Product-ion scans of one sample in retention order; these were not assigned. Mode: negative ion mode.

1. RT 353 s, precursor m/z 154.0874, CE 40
66.0095/0.06
85.0044/0.57
88.0006/0.07
102.0306/0.05
127.0263/1.00
154.0874/0.91

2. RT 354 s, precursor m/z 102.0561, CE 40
73.0294/0.75
102.0561/1.00

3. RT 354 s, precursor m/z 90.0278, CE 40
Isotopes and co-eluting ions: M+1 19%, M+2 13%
55.5622/0.07
61.8585/0.07
66.1208/0.09
90.0275/1.00

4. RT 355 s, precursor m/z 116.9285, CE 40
92.3065/0.03
100.4163/0.02
100.9259/1.00
108.4971/0.03

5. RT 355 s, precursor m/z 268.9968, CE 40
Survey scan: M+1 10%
78.9190/0.02
80.9169/1.00
125.0719/0.04
127.0512/0.04
145.0622/0.03
187.0727/0.21

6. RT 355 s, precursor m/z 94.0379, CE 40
66.0350/0.02
66.0429/0.04
76.9701/0.20
94.0380/1.00

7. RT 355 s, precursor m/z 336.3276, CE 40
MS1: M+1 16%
115.9225/0.06
193.0359/0.10
258.9231/0.08
274.8827/0.08
318.8911/0.08
336.3273/1.00

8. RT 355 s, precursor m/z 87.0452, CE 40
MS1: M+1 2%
53.4044/0.04
78.9591/0.12
87.0452/1.00

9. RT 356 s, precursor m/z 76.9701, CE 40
59.9671/0.02
59.9852/0.01
76.9701/1.00

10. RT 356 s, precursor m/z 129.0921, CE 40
70.1459/0.17
87.4893/0.19
98.4693/0.18
129.0922/1.00

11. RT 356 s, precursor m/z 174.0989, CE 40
56.0293/0.03
57.9090/0.03
75.0128/0.38
78.9592/0.06
111.0824/0.08
155.9478/0.07
156.0755/1.00
156.9468/0.08
174.0990/0.74

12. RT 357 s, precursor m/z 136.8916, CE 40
65.0015/0.06
93.0349/0.07
117.0164/0.04
136.8917/1.00

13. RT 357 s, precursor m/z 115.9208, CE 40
99.9258/0.47
109.8774/0.05
115.9207/1.00

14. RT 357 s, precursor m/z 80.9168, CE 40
80.9169/1.00

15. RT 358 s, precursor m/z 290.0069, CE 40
78.9189/1.00
79.9573/0.04
130.1351/0.03
157.8423/0.03
166.0548/0.09
196.0644/0.21
199.8513/0.08
204.1341/0.03
290.0071/0.03

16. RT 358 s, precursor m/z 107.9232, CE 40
52.9105/0.06
59.6429/0.06
63.3475/0.06
74.7725/0.06
76.2690/0.07
93.7884/0.07
99.9259/1.00

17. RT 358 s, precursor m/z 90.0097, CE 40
57.3101/0.02
59.6073/0.02
61.5795/0.01
77.5346/0.01
90.0098/1.00

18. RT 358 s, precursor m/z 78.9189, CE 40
78.9189/1.00

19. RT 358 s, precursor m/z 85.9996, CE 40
79.0694/0.03
85.9997/1.00

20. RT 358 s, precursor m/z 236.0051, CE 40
51.0162/0.05
61.9883/1.00
78.9190/0.15
80.9168/0.37
154.0373/0.10
177.0921/0.07
180.9214/0.06
191.8490/0.15
206.1272/0.07
221.1505/0.69

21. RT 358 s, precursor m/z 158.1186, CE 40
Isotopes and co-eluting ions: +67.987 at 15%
59.0137/1.00
78.9189/0.23
128.0356/0.35

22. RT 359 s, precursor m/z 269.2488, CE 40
78.9190/0.11
80.9169/1.00
125.0719/0.04
127.0513/0.04
145.0616/0.04
166.0542/0.08
169.0625/0.03
187.0727/0.20
269.2487/0.50

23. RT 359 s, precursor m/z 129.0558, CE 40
92.9254/1.00
113.0124/0.92

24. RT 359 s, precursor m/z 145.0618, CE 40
64.3391/1.00
92.9349/0.86
100.9260/0.95

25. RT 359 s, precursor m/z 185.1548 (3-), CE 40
76.6330/0.04
78.9590/0.04
80.2674/0.03
80.9167/0.12
85.3655/0.03
97.0658/0.03
110.9850/0.09
135.4425/0.03
141.0923/0.10
185.1549/1.00
196.0491/0.03
228.8800/0.05
265.2294/0.03
304.2490/0.04
394.2422/0.03

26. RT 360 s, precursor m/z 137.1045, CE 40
93.0344/0.03
137.1046/1.00

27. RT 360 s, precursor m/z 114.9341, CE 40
83.0628/0.01
97.9313/0.30
114.9342/1.00

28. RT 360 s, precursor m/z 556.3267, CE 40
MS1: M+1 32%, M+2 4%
226.1042/1.00
287.9337/0.30
298.2776/0.28
304.2467/0.72
409.1022/0.28

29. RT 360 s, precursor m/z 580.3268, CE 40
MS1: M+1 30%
93.0814/0.42
103.0614/0.45
147.8796/0.49
227.2670/1.00
304.2673/0.66
383.8913/0.41

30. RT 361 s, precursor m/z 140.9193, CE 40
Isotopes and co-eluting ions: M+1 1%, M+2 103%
54.1087/0.29
57.1127/0.41
62.5609/0.31
69.9002/0.28
78.9187/1.00
105.6563/0.29

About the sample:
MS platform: Thermo Q Exactive HF-X Orbitrap
Sample: run type: pooled QC; method: negative ion data-dependent MS/MS; material: Blood (serum); chromatography: HILIC; SeQuant ZIC- pHILIC (150 x 2.1mm,5um)
Data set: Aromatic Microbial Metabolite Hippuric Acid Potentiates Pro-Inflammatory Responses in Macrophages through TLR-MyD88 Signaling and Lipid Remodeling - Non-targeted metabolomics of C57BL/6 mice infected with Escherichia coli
